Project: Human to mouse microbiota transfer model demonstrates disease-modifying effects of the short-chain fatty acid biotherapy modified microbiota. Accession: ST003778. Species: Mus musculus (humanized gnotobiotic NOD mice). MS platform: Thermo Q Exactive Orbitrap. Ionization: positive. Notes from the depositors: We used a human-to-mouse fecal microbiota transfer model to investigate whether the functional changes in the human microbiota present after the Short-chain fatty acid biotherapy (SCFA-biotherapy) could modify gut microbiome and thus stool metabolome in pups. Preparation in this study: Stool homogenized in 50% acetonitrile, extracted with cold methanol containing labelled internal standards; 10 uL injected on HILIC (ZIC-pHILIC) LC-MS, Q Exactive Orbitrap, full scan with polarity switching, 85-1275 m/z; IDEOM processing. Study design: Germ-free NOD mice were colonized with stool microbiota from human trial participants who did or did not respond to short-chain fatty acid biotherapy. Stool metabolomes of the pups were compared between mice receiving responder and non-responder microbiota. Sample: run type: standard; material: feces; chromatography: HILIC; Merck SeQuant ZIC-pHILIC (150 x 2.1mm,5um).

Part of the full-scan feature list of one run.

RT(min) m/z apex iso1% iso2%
12.63 194.118 3.1e6 - -
12.63 97.991 1.0e6 - -
12.63 116.062 9.0e5 - -
12.65 116.057 1.1e6 - -
12.68 116.071 1.2e8 6 -
12.73 116.079 1.1e6 - -
12.90 146.137 1.0e6 - -
12.95 146.165 1.9e6 - -
12.96 146.134 3.9e6 - -
12.96 276.728 1.7e6 - -
12.96 274.911 1.2e6 - -
12.96 351.752 1.1e6 31 -
12.98 146.140 4.6e6 9 -
12.98 475.326 1.2e6 25 -
13.00 147.115 2.6e6 - -
13.00 168.946 1.9e6 - -
13.01 146.118 6.1e8 8 -
13.01 234.918 2.1e6 - -
13.03 128.954 9.5e6 - -
13.03 351.251 2.3e6 - -
13.03 225.087 1.1e6 - -
13.03 87.044 9.3e5 - -
13.03 340.882 9.1e5 - -
13.06 146.106 5.2e6 - -
13.06 146.127 3.5e6 - -
13.06 182.082 3.0e6 11 -
13.06 97.991 1.1e6 - -
13.06 341.764 1.0e6 - -
13.07 384.150 3.6e6 - -
13.07 406.132 1.8e6 25 -
13.23 188.036 2.5e6 - -
13.23 204.087 2.5e6 - -
13.25 166.054 3.8e7 6 5
13.25 244.079 1.5e6 - -
13.25 149.027 1.5e6 - -
13.28 97.991 1.1e6 - -
13.50 310.114 2.3e6 13 -
13.64 217.069 4.0e6 - -
13.69 97.991 1.2e6 - -
14.10 205.069 1.8e7 7 1
14.12 221.043 1.4e6 7 -
14.12 183.087 1.4e6 7 -
14.23 174.161 9.5e5 - -
14.28 160.134 4.8e6 9 -
14.39 190.071 1.3e7 8 1
14.39 130.050 5.1e6 6 8
14.39 172.061 1.7e6 - -
14.39 212.054 1.7e6 11 -
14.44 132.066 5.1e7 6 1
14.52 433.875 2.4e6 - -
14.60 132.077 1.2e7 4 1
14.73 130.159 4.4e6 11 -
14.73 189.124 3.5e6 10 -
14.74 268.894 1.0e6 - -
14.82 267.098 2.3e6 14 3
14.84 148.061 3.6e6 6 -
15.05 147.077 2.4e7 5 1
15.05 130.050 1.2e7 6 -
15.05 489.116 4.5e6 16 5
15.05 120.066 2.9e6 - -
15.06 245.061 1.7e6 18 -
15.08 202.069 5.6e6 7 -
15.08 180.087 1.3e6 9 -
15.09 250.051 1.7e6 - -
15.09 218.043 1.6e6 - -
15.11 162.077 2.0e6 - -
15.22 87.044 1.3e6 - -
15.25 665.101 9.2e5 - -
15.37 315.159 1.1e6 14 -
15.38 104.071 1.3e8 4 -
15.38 87.044 9.6e6 5 -
15.40 86.060 5.1e6 6 -
15.48 122.081 7.0e6 - -
15.48 104.083 8.8e5 - -
15.51 227.114 2.2e6 - -
15.66 234.077 1.1e7 8 5
15.68 310.075 2.5e6 14 9
15.70 171.027 1.1e6 7 -
15.70 326.050 1.0e6 15 -
15.71 288.094 1.1e7 13 -
15.73 250.051 3.6e6 - -
15.95 324.060 1.9e6 11 3
16.71 144.928 1.6e6 - -
16.76 102.113 1.2e6 - -
16.78 102.100 1.2e6 - -
16.81 102.137 3.2e6 - -
16.84 97.991 2.6e6 - -
16.84 102.142 2.1e6 - -
16.84 102.154 1.3e6 - -
16.84 268.893 1.1e6 - -
16.84 104.135 9.6e5 - -
16.89 102.123 1.3e7 - -
16.89 102.133 1.2e7 2 -
16.89 102.116 7.0e6 5 -
16.89 102.139 5.3e6 6 -
16.89 102.121 5.1e6 7 -
16.89 103.125 2.1e6 - -
16.89 103.136 1.1e6 - -
16.92 102.135 4.3e6 6 -
16.95 102.128 4.2e8 7 -
16.95 239.225 1.5e6 - -
17.05 102.153 8.5e5 - -
17.06 102.115 2.6e6 - -
17.08 102.139 4.8e6 - -
17.08 442.147 3.1e6 24 -
17.14 102.122 1.3e6 - -
17.19 102.141 2.3e6 - -
17.19 102.114 9.0e5 14 -
17.27 102.139 1.9e6 - -
17.34 102.122 1.6e6 - -
17.54 202.922 1.6e6 - -
17.56 162.929 1.4e6 - -
18.41 365.050 2.0e6 13 3
18.75 165.070 1.6e6 6 5
18.75 262.888 1.1e6 - -
18.76 142.939 1.7e6 - -
18.81 106.086 2.0e6 7 -
18.89 164.921 1.4e6 - -
20.24 142.098 5.4e6 - -
20.24 250.051 9.7e5 - -
20.70 104.107 3.9e6 - -
20.78 175.145 5.0e7 9 1
20.78 268.894 8.8e5 - -
20.80 202.922 1.5e6 - -
21.10 144.048 1.6e6 - -
21.18 266.116 3.8e6 - -
21.18 267.107 1.3e6 - -
21.20 122.071 4.1e6 6 -
21.23 265.112 2.8e7 - -
21.49 146.166 1.7e6 - -
21.49 133.097 1.4e6 - -
21.49 166.090 1.3e6 - -
21.49 116.071 9.7e5 6 -
21.59 162.929 1.4e6 - -
21.62 139.018 2.6e6 - -
21.70 161.129 1.2e7 7 1
21.87 168.102 2.0e6 11 -
22.04 151.076 2.8e6 - -
24.10 212.087 8.9e5 - -
26.56 97.991 3.6e6 - -
26.79 250.051 2.0e6 9 -
27.06 234.078 5.6e6 7 5
27.06 333.147 1.2e6 19 8
27.08 317.173 3.8e6 20 3
27.11 161.096 2.5e6 13 -
27.11 277.180 1.6e6 16 -
27.11 221.118 1.6e6 13 -
27.11 256.155 1.0e6 - -
27.11 123.044 9.1e5 8 -
27.13 165.055 3.1e6 9 -
27.13 183.066 2.5e6 14 -
27.13 196.955 2.0e6 - -
27.13 294.207 1.8e6 16 -
27.13 312.217 1.5e6 20 -
27.13 296.222 1.5e6 22 -
27.13 203.107 1.3e6 15 -
27.14 102.091 1.8e6 - -
27.14 104.071 1.3e6 7 -
27.16 213.099 7.2e6 - -
27.16 274.932 1.3e6 - -
27.19 171.113 3.1e6 - -
27.20 214.091 4.3e6 - -
27.20 313.984 9.7e5 24 -
27.22 212.096 9.7e7 - -
27.22 214.100 8.5e5 11 -
27.24 194.118 2.4e6 - -
27.25 194.085 9.2e5 - -
27.33 349.265 1.7e6 51 -
27.33 340.330 1.4e6 - -
27.33 462.351 1.3e6 - -
27.36 340.718 8.5e5 - -
27.37 277.200 8.7e6 - -
27.37 497.338 4.2e6 29 -
27.39 223.097 3.8e6 - -
27.40 149.024 4.6e6 8 -
27.40 253.192 1.3e6 - -
27.40 207.160 1.2e6 - -
27.40 199.170 1.2e6 - -
27.40 401.248 1.1e6 - -
27.42 163.076 9.0e6 - -
27.42 144.139 4.0e6 - -
27.42 272.259 1.3e6 - -
27.42 256.155 1.2e6 - -
27.42 227.152 8.6e5 - -
27.42 462.851 8.5e5 - -
27.44 278.213 3.8e6 21 -
27.44 383.218 2.8e6 30 -
27.44 343.154 2.5e6 30 -
27.44 209.165 1.6e6 - -
27.44 234.185 1.4e6 - -
27.44 304.248 1.3e6 - -
27.44 393.312 1.3e6 - -
27.45 276.196 4.8e7 - -
27.45 239.128 1.2e7 16 -
27.45 158.154 5.1e6 12 -
27.45 177.055 3.5e6 - -
27.45 172.134 2.8e6 - -
27.45 340.303 2.7e6 44 -
27.45 220.134 2.5e6 - -
27.45 360.181 2.4e6 24 -
27.45 340.294 2.0e6 - -
27.45 453.410 1.7e6 - -
27.45 343.295 1.3e6 - -
27.45 197.129 1.2e6 - -
27.45 295.238 1.2e6 - -
27.45 149.118 1.1e6 - -
27.45 275.176 1.1e6 - -
27.45 243.207 1.1e6 - -
27.45 212.165 1.1e6 - -
27.45 327.009 9.3e5 - -
27.45 186.186 8.6e5 - -
27.47 227.176 1.2e8 - -
27.47 471.374 1.2e7 18 -
27.47 228.196 4.1e6 14 -
27.47 279.159 3.3e6 - -
27.47 217.108 2.3e6 - -
27.47 114.091 2.2e6 - -
27.47 192.139 1.8e6 - -
27.47 238.181 1.7e6 - -
27.47 340.204 1.5e6 43 -
27.47 228.232 1.3e6 - -
27.47 254.175 1.2e6 - -
27.47 234.134 1.2e6 - -
27.47 456.353 1.1e6 - -
27.47 247.181 8.6e5 - -
27.48 172.170 2.5e6 15 -
27.48 238.144 1.6e6 - -
27.48 453.397 1.4e6 - -
27.48 164.079 1.3e6 - -
27.48 85.064 1.2e6 - -
27.48 208.170 1.0e6 - -
27.48 100.112 8.8e5 - -
27.50 200.201 6.4e6 16 -
27.50 453.278 1.8e6 - -
27.50 329.006 9.9e5 - -
27.50 166.087 8.9e5 - -
27.51 316.189 1.6e6 - -
27.51 155.118 1.3e6 - -
27.53 470.371 4.3e7 - -
27.53 400.244 4.5e6 - -
27.53 222.149 3.7e6 18 -
27.53 340.182 1.7e6 - -
27.53 405.199 1.2e6 - -
27.53 210.186 1.1e6 - -
27.54 453.344 2.2e8 27 4
27.54 679.512 6.7e7 41 -
27.54 228.179 1.4e7 10 -
27.54 696.539 8.8e6 46 -
27.54 701.494 2.9e6 - -
27.54 123.056 1.2e6 - -
27.54 150.113 1.1e6 - -
27.54 338.342 9.2e5 - -
27.56 340.260 3.9e8 42 -
27.56 351.251 4.7e6 - -
27.56 227.677 4.3e6 - -
27.56 248.165 8.7e5 - -
27.57 171.150 9.3e5 - -
27.59 475.325 2.1e6 - -
27.59 365.207 9.9e5 - -
27.60 342.266 1.1e6 - -
27.62 331.756 1.3e6 - -
27.63 453.846 7.0e6 - -
27.65 453.291 1.2e6 - -
27.65 236.074 9.8e5 - -
27.68 180.102 1.3e6 - -
27.71 276.728 5.0e6 - -
27.73 340.217 3.2e6 - -
27.73 225.196 3.1e6 - -
27.77 681.518 6.4e6 - -
27.77 702.496 1.2e6 - -
27.80 340.328 1.7e6 - -
27.83 340.226 2.4e6 - -
27.83 340.204 1.4e6 - -
27.83 198.005 1.2e6 - -
27.83 682.520 1.2e6 - -
27.85 351.752 1.9e6 33 -
27.88 331.254 2.6e6 - -
27.93 215.176 1.0e6 - -
27.99 168.946 8.9e5 - -
28.03 340.316 1.2e6 45 -
28.07 340.192 1.9e6 37 -
28.07 340.339 1.6e6 39 -
28.14 277.230 1.9e6 - -
28.16 340.189 1.5e6 - -
28.17 340.181 9.7e5 - -
28.22 340.718 8.5e5 - -
28.28 144.982 2.5e6 - -
28.34 340.328 1.8e6 37 -
28.36 146.981 1.2e6 - -
28.44 112.087 8.8e5 - -
28.50 340.192 1.1e6 42 -
28.50 340.340 9.8e5 - -
29.30 151.033 1.7e6 7 5
